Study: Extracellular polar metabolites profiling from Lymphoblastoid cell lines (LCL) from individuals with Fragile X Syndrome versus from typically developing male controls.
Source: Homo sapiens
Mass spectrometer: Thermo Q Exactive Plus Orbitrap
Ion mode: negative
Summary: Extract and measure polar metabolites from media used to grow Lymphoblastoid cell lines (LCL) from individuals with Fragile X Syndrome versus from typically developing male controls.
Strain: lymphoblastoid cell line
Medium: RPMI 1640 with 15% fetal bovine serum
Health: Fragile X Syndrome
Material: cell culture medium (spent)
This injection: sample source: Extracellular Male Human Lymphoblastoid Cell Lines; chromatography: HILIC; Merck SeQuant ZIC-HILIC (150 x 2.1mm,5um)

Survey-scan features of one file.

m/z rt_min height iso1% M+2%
136.998 0.11 6.6e4 - -
176.065 0.11 4.4e4 - -
131.060 0.14 5.1e4 - -
107.060 0.21 4.8e4 - -
117.020 0.26 1.8e5 - -
148.070 0.26 4.8e4 - -
127.014 0.26 4.5e4 - -
168.077 0.28 6.7e4 - -
76.987 0.28 6.3e4 - -
178.025 0.28 5.4e4 - -
192.089 0.28 5.0e4 - -
154.025 0.28 4.6e4 - -
204.052 0.28 4.4e4 - -
163.025 0.28 4.3e4 - -
124.059 0.31 5.1e4 - -
102.055 0.31 4.4e4 - -
176.065 0.33 4.6e4 - -
139.061 0.36 5.4e4 - -
217.084 0.36 5.3e4 - -
96.976 0.38 4.4e4 - -
164.115 0.38 4.3e4 - -
117.020 0.43 1.8e5 - -
164.057 0.43 5.5e4 - -
99.055 0.43 4.4e4 - -
201.041 0.43 4.3e4 - -
179.988 0.45 5.0e4 - -
171.030 0.50 5.3e4 - -
141.020 0.50 4.6e4 - -
216.052 0.50 4.6e4 - -
245.079 0.50 4.5e4 - -
129.045 0.50 4.4e4 - -
134.059 0.50 4.2e4 - -
84.044 0.53 5.3e4 - -
109.076 0.53 4.5e4 - -
135.044 0.53 4.4e4 - -
215.068 0.60 5.7e4 - -
163.025 0.60 4.3e4 - -
117.020 0.62 1.7e5 - -
106.043 0.62 8.9e4 - -
215.093 0.62 7.5e4 - -
